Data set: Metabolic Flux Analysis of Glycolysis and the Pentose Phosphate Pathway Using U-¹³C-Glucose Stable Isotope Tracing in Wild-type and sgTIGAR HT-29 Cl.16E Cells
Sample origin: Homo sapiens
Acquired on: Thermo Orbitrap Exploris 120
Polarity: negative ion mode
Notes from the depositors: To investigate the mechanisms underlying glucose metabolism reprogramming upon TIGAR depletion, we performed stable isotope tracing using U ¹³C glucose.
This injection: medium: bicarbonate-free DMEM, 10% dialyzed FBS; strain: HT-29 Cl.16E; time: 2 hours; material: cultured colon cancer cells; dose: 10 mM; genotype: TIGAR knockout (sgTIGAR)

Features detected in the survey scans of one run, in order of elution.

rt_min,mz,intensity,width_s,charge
0.55,335.1477,5.2e5,1,-
0.55,568.3987,4.5e5,2,1
0.55,583.3347,3.0e5,2,-
0.55,664.3815,2.7e5,2,-
0.55,492.2731,2.6e5,2,-
0.55,911.5654,2.3e5,3,1
0.55,530.3022,2.1e5,2,-
0.55,257.1395,2.1e5,8,-
0.55,556.3166,1.9e5,2,-
0.55,464.3146,1.8e6,2,1
0.55,807.5030,1.4e6,2,1
0.55,540.3671,1.2e6,2,1
0.55,211.1340,1.2e6,3,1
0.55,537.3311,9.7e5,2,1
0.55,578.3464,8.5e5,2,1
0.55,568.3622,8.1e5,2,1
0.55,462.2991,7.7e5,2,1
0.55,198.0772,6.9e5,1,-
0.55,163.0612,6.8e5,1,-
0.55,197.1183,6.8e5,2,-
0.55,243.1602,6.8e5,2,-
0.55,401.0879,6.3e5,1,-
0.55,566.3828,6.2e5,3,1
0.55,508.3409,6.1e5,3,1
0.55,540.3307,6.0e5,1,1
0.55,249.0322,5.7e5,1,-
0.55,563.3465,5.6e5,2,1
0.55,636.3495,5.6e5,2,1
0.55,600.3308,5.1e5,2,1
0.55,205.0506,5.0e5,1,-
0.55,566.3463,4.9e5,2,1
0.55,255.1602,4.6e5,2,-
0.55,287.2228,4.6e5,2,-
0.55,557.3206,4.3e5,2,-
0.55,141.0921,4.2e5,1,-
0.55,341.0377,4.2e5,1,-
0.55,565.3621,3.8e5,2,-
0.55,662.3653,3.3e5,2,1
0.55,223.1340,3.2e5,1,-
0.55,256.1918,3.1e5,1,-
0.55,805.4870,3.0e5,2,1
0.55,535.3152,2.5e5,1,-
0.55,345.1555,2.5e5,1,-
0.55,237.1496,2.3e5,2,-
0.55,466.3302,2.2e5,2,-
0.55,678.3986,2.2e5,1,-
0.55,576.3308,2.1e5,1,-
0.55,779.4719,2.1e5,2,-
0.55,213.1132,2.0e5,2,-
0.55,739.4117,1.9e5,1,-
0.55,283.1551,1.8e5,3,-
0.56,172.9914,1.8e6,1,-
0.56,450.2627,1.7e6,2,1
0.56,193.0904,1.6e6,1,-
0.56,526.3146,1.5e6,2,1
0.56,173.1183,1.4e6,1,-
0.56,285.1262,1.2e6,1,-
0.56,221.0819,1.1e6,1,-
0.56,699.4173,9.3e5,2,1
0.56,452.2782,9.1e5,2,1
0.56,502.2941,8.4e5,1,1
0.56,365.1176,8.1e5,1,-
0.56,229.1445,7.4e5,1,-
0.56,476.2783,7.0e5,2,-
0.56,305.0612,6.8e5,1,-
0.56,339.0407,6.5e5,1,-
0.56,241.1446,5.7e5,2,-
0.56,277.0176,5.7e5,1,-
0.56,450.2068,5.5e5,1,-
0.56,713.3968,5.5e5,1,1
0.56,129.0921,5.4e5,1,-
0.56,639.3960,5.3e5,1,1
0.56,514.3245,4.9e5,2,-
0.56,287.1401,4.6e5,1,-
0.56,73.0295,4.4e5,34,-
0.56,165.0557,4.3e5,1,-
0.56,227.1289,4.2e5,1,-
0.56,450.2991,3.7e5,2,-
0.56,255.1027,3.4e5,1,-
0.56,387.2120,3.3e5,1,-
0.56,282.9823,3.3e5,1,-
0.56,513.2026,3.1e5,1,-
0.56,215.1289,2.9e5,2,-
0.56,725.3886,2.9e5,1,-
0.56,239.1289,2.9e5,1,-
0.56,653.3756,2.8e5,2,-
0.56,711.3809,2.7e5,1,-
0.56,483.1693,2.5e5,1,-
0.56,149.0608,2.4e5,1,-
0.56,464.2784,2.3e5,2,-
0.56,345.2282,2.2e5,1,-
0.56,123.9021,2.2e5,2,-
0.56,183.1026,2.1e5,4,-
0.56,560.2971,2.0e5,2,-
0.56,551.2546,1.9e5,1,-
0.56,212.0751,1.8e5,10,-
0.56,527.2873,1.8e5,1,-
0.56,395.2073,1.8e5,1,-
0.56,134.0472,1.2e6,1,-
0.56,498.2892,1.1e6,2,1
